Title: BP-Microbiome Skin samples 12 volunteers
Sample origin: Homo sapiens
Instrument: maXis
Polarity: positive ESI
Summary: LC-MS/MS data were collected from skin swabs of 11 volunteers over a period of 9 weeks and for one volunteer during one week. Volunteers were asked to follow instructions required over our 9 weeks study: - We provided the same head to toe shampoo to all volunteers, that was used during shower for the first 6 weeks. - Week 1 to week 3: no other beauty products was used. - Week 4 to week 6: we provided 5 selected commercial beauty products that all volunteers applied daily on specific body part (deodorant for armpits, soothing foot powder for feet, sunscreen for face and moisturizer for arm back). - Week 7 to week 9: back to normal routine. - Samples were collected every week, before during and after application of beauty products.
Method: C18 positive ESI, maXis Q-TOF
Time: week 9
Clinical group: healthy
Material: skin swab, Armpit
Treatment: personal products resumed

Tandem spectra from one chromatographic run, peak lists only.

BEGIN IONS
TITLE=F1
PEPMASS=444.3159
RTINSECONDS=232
444.3205 100
411.2602 32
407.2026 25
398.9888 30
339.1336 24
297.1842 30
279.1360 24
271.0352 25
265.0857 35
261.1678 27
256.0783 34
249.1025 33
237.1725 30
229.0056 25
206.7646 25
187.1169 41
177.1078 29
175.1258 24
147.1015 25
131.1064 31
123.1158 34
103.0764 64
END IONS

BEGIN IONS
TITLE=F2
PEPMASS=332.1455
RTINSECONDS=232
330.1407 47
307.1150 31
283.1993 38
257.9842 36
235.0618 22
191.1356 35
181.0886 22
154.0963 47
149.0604 100
107.0810 29
107.0564 43
END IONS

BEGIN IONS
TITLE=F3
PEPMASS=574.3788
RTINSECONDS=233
574.3817 100
558.3201 21
557.3442 13
518.2294 13
467.5408 17
443.0930 16
439.2224 15
336.0365 21
326.8406 15
299.0516 17
286.1140 15
281.0625 14
191.1219 17
183.0817 14
171.1048 19
163.0727 13
147.0978 17
135.0839 17
133.0864 15
129.0963 14
103.0710 25
89.0612 19
END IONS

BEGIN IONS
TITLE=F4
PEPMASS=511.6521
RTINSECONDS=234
507.4969 35
497.2165 100
493.8151 37
466.9908 39
464.6610 45
457.2560 47
439.1100 38
435.1988 35
397.1566 37
353.9764 44
315.0918 38
300.8936 35
281.1063 40
250.0731 38
221.1373 40
221.0529 37
219.0776 65
217.1040 46
178.1182 38
175.1486 37
133.0866 53
124.0839 52
END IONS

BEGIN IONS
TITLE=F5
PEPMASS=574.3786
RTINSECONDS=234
574.3759 100
557.3460 17
537.1428 11
533.2981 15
505.3359 13
476.1899 15
429.3008 11
425.2697 12
383.2052 12
323.1849 20
305.1880 13
245.1555 12
202.1343 14
192.1372 13
183.1516 15
183.1193 17
181.0645 15
177.1087 16
173.0998 12
133.0835 11
129.0923 19
103.0705 17
END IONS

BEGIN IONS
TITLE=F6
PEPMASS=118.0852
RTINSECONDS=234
118.0862 100
96.1379 25
END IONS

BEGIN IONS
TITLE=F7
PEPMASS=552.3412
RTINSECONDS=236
541.6581 88
541.3250 79
540.9921 75
536.4473 80
527.0037 68
419.2118 68
365.1487 71
350.2273 86
337.1121 91
302.1706 74
302.1084 71
299.0754 89
243.1613 100
237.0959 88
177.1141 67
175.0984 78
149.0596 89
133.0859 88
114.0492 83
113.0557 75
102.0673 74
89.0574 66
END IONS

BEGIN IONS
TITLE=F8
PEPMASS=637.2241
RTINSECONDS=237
635.2021 89
619.3795 58
591.3747 60
525.2670 100
492.1549 80
441.1405 69
440.1307 67
437.2120 75
436.0738 69
425.2572 68
425.1014 68
381.3200 58
363.0964 84
324.8809 77
291.0509 73
221.1236 57
219.0591 74
213.0487 73
165.1199 68
158.0774 70
123.0430 65
97.0307 65
END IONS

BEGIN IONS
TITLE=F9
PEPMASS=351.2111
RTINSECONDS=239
335.2786 100
323.0061 8
320.6773 74
315.1797 54
309.2191 62
307.1392 12
304.1330 8
284.1266 65
259.1188 59
251.0042 53
231.0225 72
228.1159 73
214.9215 76
207.0962 56
184.0997 73
165.0842 74
147.1122 50
117.0601 21
105.0297 54
END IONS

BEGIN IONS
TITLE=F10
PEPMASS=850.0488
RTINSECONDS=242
850.0416 49
837.7608 26
809.0287 29
808.9764 26
807.9972 100
807.4808 29
713.3537 30
696.0082 28
654.8980 32
544.4056 24
524.9714 25
399.1320 28
399.0128 33
383.1121 32
354.0999 29
319.9248 27
299.9254 32
285.1566 26
247.9275 26
214.1327 32
207.0621 31
79.0506 35
END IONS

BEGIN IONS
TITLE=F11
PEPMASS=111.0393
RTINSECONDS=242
109.0713 19
109.0401 65
108.0191 100
101.9419 8
92.9813 55
88.0249 65
END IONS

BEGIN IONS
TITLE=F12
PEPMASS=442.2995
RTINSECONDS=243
442.3008 100
425.1920 5
407.1465 5
393.1259 7
389.2315 6
381.2699 5
377.8656 6
342.2159 5
323.1815 5
279.1841 7
269.8356 6
201.0449 5
191.1276 5
167.0723 6
165.1175 5
148.1029 9
147.0994 23
140.0665 5
117.0860 6
104.0785 5
103.0739 31
101.0566 5
END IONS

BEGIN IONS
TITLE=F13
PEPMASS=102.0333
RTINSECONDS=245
100.1195 66
100.0399 91
97.0278 85
88.0211 100
79.0170 60
END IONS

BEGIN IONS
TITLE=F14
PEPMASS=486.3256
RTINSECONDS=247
486.3257 100
484.1526 6
467.2525 8
464.6735 10
453.2263 11
443.1512 10
440.1934 10
429.2739 8
385.2334 7
359.1413 8
340.2033 7
336.2367 6
272.0965 7
271.0996 17
222.9572 8
215.1052 7
147.0976 39
131.1026 8
109.0982 7
104.0764 7
103.0772 26
89.0612 10
END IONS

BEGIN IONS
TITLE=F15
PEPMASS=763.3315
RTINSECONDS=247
763.3255 100
593.2133 15
460.1764 16
459.1706 18
433.2515 15
369.1214 17
365.1487 15
357.1474 15
342.8852 15
331.1202 13
312.0185 15
305.1254 22
300.9761 13
294.0976 13
289.1109 14
286.0667 15
261.1034 17
235.0970 17
210.0994 18
207.0618 15
155.0701 14
109.0234 18
END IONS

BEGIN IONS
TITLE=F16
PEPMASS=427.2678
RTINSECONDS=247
427.2627 100
425.2942 50
425.2430 30
425.2081 30
409.2592 39
406.1561 42
395.2451 34
394.2537 28
375.2576 37
342.9478 23
304.8268 40
291.1120 27
266.1807 23
247.1328 34
187.0950 39
180.0787 36
179.1037 34
139.0777 34
127.0756 46
114.0896 62
103.0729 31
101.0596 36
END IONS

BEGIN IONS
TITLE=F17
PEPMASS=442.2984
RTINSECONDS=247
442.2997 100
424.9417 14
422.1393 37
415.1839 27
401.1079 50
390.2104 22
371.0987 18
358.9153 32
352.1160 34
332.2172 24
327.1602 34
319.0703 30
296.1227 43
284.9918 41
279.1060 27
245.1212 28
239.0959 38
231.1706 28
220.9729 34
175.1300 39
125.0556 30
103.0749 30
END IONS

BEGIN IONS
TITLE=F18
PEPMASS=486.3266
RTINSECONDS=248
486.3247 100
468.2718 14
467.2700 14
449.2571 14
443.3106 19
428.2966 15
401.1719 19
383.1587 14
351.2067 18
306.0917 13
299.9150 15
289.1348 14
274.0645 21
234.1575 14
223.1266 16
167.0749 14
148.1025 23
147.1026 30
147.0809 15
103.0734 20
101.0597 23
99.0799 21
END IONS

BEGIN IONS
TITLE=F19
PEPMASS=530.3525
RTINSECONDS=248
530.3531 100
528.1993 32
519.0034 39
497.2578 16
477.2839 18
475.3056 19
473.3487 19
395.4707 16
296.8726 21
295.6989 21
251.0958 21
191.1191 20
182.1227 16
161.1112 16
147.0997 28
140.0712 19
125.1002 25
103.8940 24
103.0759 82
89.0556 18
85.0770 22
82.9561 25
END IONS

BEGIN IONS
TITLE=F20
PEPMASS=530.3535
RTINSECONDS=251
530.3591 100
527.3242 41
527.2603 46
526.8268 47
520.2269 56
509.8327 44
507.5103 41
497.3332 49
459.2944 60
451.0876 43
381.0992 46
351.1359 43
329.2349 45
236.1603 42
227.1264 75
221.0883 51
189.0881 43
182.9930 44
179.0719 66
141.0659 44
113.0643 45
103.0722 61
END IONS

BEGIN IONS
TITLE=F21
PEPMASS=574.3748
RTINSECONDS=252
574.3800 100
557.1934 18
517.3246 21
508.1464 17
501.2743 19
475.1842 18
453.1208 20
386.1257 19
367.2298 19
363.1043 17
353.2138 18
337.1123 23
301.0660 19
299.1203 17
267.1223 18
195.1137 17
175.0854 30
147.1036 45
147.0809 22
133.0813 18
131.0663 19
103.0746 35
END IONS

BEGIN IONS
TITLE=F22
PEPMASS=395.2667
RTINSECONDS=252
393.2442 34
379.3199 19
377.3387 45
377.2051 26
372.2295 41
359.2206 43
309.0411 38
308.3461 36
279.1926 42
261.0715 17
254.1448 38
244.1606 36
211.1208 26
133.0538 48
118.0853 100
END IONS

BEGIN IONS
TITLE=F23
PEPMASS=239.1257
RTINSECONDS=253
237.1911 46
225.0938 94
219.8693 19
177.1141 36
164.9592 24
164.0822 41
163.8021 11
163.1387 20
163.0771 100
152.1899 5
139.0708 37
117.0968 50
105.0338 50
END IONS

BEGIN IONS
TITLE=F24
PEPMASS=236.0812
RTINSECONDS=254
236.0793 100
233.0638 9
214.0862 10
212.2490 12
203.0456 16
203.0173 13
187.0028 12
185.0371 9
181.0593 20
181.0352 15
173.0816 15
172.0606 20
167.0390 12
163.0246 14
155.0691 27
145.0221 14
131.0686 9
129.0487 12
127.0713 13
125.0291 12
109.0651 13
91.0591 20
END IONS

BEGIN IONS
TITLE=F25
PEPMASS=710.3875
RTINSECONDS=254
706.3732 34
678.1877 25
653.3729 26
531.1294 26
513.1465 28
455.1799 30
429.1612 23
405.1557 21
373.1431 26
336.1132 25
281.1959 24
281.1393 28
279.2392 36
279.1899 32
278.1885 100
265.1086 31
233.1270 48
205.1073 29
192.0851 23
190.0435 26
184.0784 25
130.0284 31
END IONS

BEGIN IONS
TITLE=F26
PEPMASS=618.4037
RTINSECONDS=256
618.4020 100
610.8311 49
608.4064 89
574.1858 58
561.3681 46
559.0297 70
508.1510 56
495.1235 53
484.2799 45
447.1151 49
443.1935 49
442.1646 46
394.7910 53
377.2592 48
374.0651 48
320.9767 50
286.1712 60
285.0760 70
253.1665 66
212.1302 71
104.0765 71
89.0625 79
END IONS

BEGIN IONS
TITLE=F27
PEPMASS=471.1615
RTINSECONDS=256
471.1674 100
469.2919 22
469.1412 22
454.1497 28
423.1900 36
419.3058 15
412.9998 30
411.9259 38
411.0629 27
355.1144 28
337.0540 30
337.0175 19
312.0574 51
257.0656 28
245.0219 28
241.0766 43
231.0318 41
215.0908 13
177.1141 41
163.1082 41
125.0935 34
118.9823 37
END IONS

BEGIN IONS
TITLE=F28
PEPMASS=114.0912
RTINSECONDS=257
114.0893 100
110.7824 2
108.9841 19
END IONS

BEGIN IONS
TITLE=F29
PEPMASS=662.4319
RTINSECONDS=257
662.4227 100
617.7783 23
603.1614 20
480.7952 18
463.1967 17
451.1468 17
449.1898 25
389.1826 18
368.9805 20
343.2427 25
337.1014 17
283.1660 18
269.0688 21
265.1577 22
227.1294 21
217.1159 25
209.0952 22
199.0851 25
177.1167 17
167.0684 21
147.1017 23
103.0730 39
END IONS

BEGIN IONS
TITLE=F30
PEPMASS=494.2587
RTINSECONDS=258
494.2604 100
492.2747 44
478.2454 36
477.2359 76
449.1352 42
441.2539 40
433.2231 34
430.8431 47
390.1781 46
389.1749 41
284.1103 36
259.1480 42
245.1247 38
215.1258 38
192.1126 32
191.1275 36
189.1128 41
173.0843 74
156.0757 73
155.0702 62
129.0532 35
125.0380 35
END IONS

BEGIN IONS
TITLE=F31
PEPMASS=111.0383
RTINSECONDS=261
106.0345 74
102.0985 15
102.0302 67
100.0281 61
99.0127 74
88.0231 100
83.0919 69
74.9756 77
END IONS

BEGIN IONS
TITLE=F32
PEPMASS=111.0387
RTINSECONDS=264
99.0127 100
97.0259 62
88.0247 60
87.0003 63
END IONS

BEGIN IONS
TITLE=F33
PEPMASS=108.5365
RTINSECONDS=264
98.8031 15
98.5247 32
98.5092 100
98.0104 7
89.5046 36
87.0021 27
END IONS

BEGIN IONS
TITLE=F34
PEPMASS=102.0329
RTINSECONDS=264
97.0268 100
91.0249 47
END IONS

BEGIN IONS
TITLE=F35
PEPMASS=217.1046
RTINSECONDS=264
217.1079 92
215.0092 23
199.1328 50
183.1033 100
173.0816 28
167.1289 10
137.1318 43
135.0816 57
129.0576 48
76.0397 6
END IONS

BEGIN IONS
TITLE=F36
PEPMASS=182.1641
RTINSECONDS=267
165.0944 82
162.0789 95
161.0101 57
159.9701 63
156.1364 90
140.0570 92
138.1238 78
131.9758 100
127.9061 10
END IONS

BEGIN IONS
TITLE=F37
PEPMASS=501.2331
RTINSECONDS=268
501.2279 100
498.4907 18
485.1024 18
469.3433 18
392.7947 18
364.9285 19
363.2064 21
361.1116 17
359.2506 22
304.1158 29
296.1570 20
257.1132 17
250.9098 15
211.0341 17
202.8642 17
201.1407 17
183.0978 17
179.0372 15
122.0440 26
115.0727 16
111.0755 17
81.0712 26
END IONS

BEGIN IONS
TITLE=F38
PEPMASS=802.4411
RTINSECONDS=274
802.4444 95
800.3790 29
787.4235 38
754.9921 29
733.4249 35
662.0602 39
636.3057 33
507.8375 32
502.1150 29
471.2147 32
433.2106 35
415.1924 30
389.1802 100
323.0780 29
319.2447 42
267.1061 41
217.0955 45
207.0679 31
201.0957 34
185.0560 38
155.0701 49
140.0666 31
END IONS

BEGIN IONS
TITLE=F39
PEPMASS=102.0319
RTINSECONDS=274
100.3783 38
99.5331 80
97.0309 100
90.5276 99
88.0231 21
END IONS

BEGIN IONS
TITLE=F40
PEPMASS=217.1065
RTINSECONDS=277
217.1029 100
199.1327 13
199.0682 27
141.0021 41
129.0214 49
111.0420 52
110.1055 48
82.9470 48
END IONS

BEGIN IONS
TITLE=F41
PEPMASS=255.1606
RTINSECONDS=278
255.1634 69
239.1505 35
197.0817 22
196.1428 28
195.1367 100
168.1944 12
167.1493 46
163.0777 9
152.1456 19
151.1468 25
136.1186 23
END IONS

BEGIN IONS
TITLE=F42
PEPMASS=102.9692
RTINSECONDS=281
99.5753 5
99.5301 96
97.0258 100
90.5279 55
89.0050 13
88.5236 46
88.4283 13
88.0247 55
END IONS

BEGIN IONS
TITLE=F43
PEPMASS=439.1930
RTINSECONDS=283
439.1937 100
425.3188 12
424.2166 8
421.2779 14
417.2400 10
411.6552 12
410.8570 8
377.1122 8
359.2090 9
356.8581 8
338.7199 8
310.9344 8
292.1814 8
286.1945 7
253.1378 8
239.1204 9
175.1326 8
173.1520 7
123.1158 8
123.0496 11
111.0419 8
85.0770 9
END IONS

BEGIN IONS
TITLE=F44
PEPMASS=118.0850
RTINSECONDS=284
118.0857 100
80.6689 10
END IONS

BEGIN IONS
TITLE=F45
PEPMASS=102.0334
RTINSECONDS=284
91.0912 23
88.0224 100
84.9615 51
END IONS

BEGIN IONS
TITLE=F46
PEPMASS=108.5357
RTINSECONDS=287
98.5118 100
97.5130 32
89.5139 34
86.5021 28
END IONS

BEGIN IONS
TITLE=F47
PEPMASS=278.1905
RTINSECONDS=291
276.2871 23
261.1358 89
255.9862 47
239.0930 69
218.1130 58
217.0310 90
212.9967 100
191.0821 82
179.0959 82
161.0507 45
155.0801 81
149.0233 97
144.8928 77
91.0591 95
END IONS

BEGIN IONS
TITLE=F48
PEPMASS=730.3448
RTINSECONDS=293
713.2955 55
662.1004 43
632.9298 52
497.2265 45
435.1819 52
433.1990 100
396.2377 48
391.1495 65
388.2142 48
380.7497 45
305.1428 58
301.0969 41
295.2032 42
287.0730 42
259.0933 47
226.9435 49
219.0710 75
217.1041 54
144.0755 51
113.0600 42
102.0683 68
90.0658 46
END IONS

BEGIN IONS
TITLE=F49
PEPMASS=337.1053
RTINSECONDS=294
335.2294 97
321.1653 21
319.2729 73
315.0599 100
312.9252 89
308.7475 48
295.1282 58
270.9698 87
261.1870 74
240.9377 55
230.9561 58
222.9276 61
203.0766 55
99.0423 68
END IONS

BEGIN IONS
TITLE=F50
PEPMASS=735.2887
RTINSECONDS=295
703.4012 67
603.0878 64
569.7070 61
547.1407 90
538.1478 57
532.7382 57
520.1814 80
481.0783 59
444.9736 59
434.2329 57
433.2558 66
413.2703 57
395.8580 70
380.3387 63
377.1818 64
295.6851 90
284.9349 71
252.1363 83
208.0587 64
143.1036 84
133.0789 100
124.0861 90
END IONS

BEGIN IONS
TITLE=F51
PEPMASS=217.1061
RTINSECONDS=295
217.1095 100
204.1318 27
200.1129 38
199.1355 37
197.0120 19
183.1032 28
128.9176 3
121.0621 29
90.9737 30
END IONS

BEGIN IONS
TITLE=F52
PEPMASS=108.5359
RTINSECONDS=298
98.5124 100
90.9452 36
END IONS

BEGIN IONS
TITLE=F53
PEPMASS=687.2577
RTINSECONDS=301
687.2516 100
683.8625 37
633.3901 43
623.2795 28
593.2521 27
566.2816 26
506.1764 33
489.2224 25
463.1451 25
436.9045 39
427.0508 26
387.2474 39
384.8414 28
351.2624 27
300.9382 26
300.1180 27
272.0901 31
229.1320 37
192.9317 34
189.1263 26
163.0726 37
133.9748 35
END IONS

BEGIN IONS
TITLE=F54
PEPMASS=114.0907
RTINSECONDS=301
114.0927 100
96.0824 21
83.6201 12
END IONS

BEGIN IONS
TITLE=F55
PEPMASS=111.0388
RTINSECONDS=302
108.5155 20
108.0170 59
106.4238 27
105.4253 23
99.5276 44
98.5099 100
90.5192 52
END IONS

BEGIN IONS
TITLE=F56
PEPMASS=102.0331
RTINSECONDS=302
88.0209 100
84.9578 73
79.0146 76
END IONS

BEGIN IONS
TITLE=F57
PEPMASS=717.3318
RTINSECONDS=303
717.3261 100
715.3986 30
715.3043 50
714.0540 35
690.7416 34
689.0342 35
667.4000 30
619.1768 31
585.2753 42
567.2847 46
556.1751 38
489.8116 33
452.8665 32
409.2428 36
393.1847 30
292.1576 36
257.1163 34
254.1477 31
241.1443 43
205.0444 36
159.1239 42
133.0858 35
END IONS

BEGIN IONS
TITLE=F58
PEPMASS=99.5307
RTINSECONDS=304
99.5305 100
91.5300 68
91.0248 62
88.0211 94
END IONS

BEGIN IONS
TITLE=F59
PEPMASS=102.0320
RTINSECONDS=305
98.0890 16
97.0277 47
88.0245 100
79.0174 93
END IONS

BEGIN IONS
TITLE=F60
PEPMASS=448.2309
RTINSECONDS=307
446.2870 32
436.9087 37
432.1763 33
431.2120 36
418.2273 41
407.0379 33
389.1900 37
337.2471 36
322.2420 46
299.1338 32
298.1363 71
297.1301 100
291.1120 55
279.1492 44
243.1272 30
230.8956 38
140.0664 52
134.0714 49
133.0804 61
133.0650 31
99.0502 54
95.0533 50
END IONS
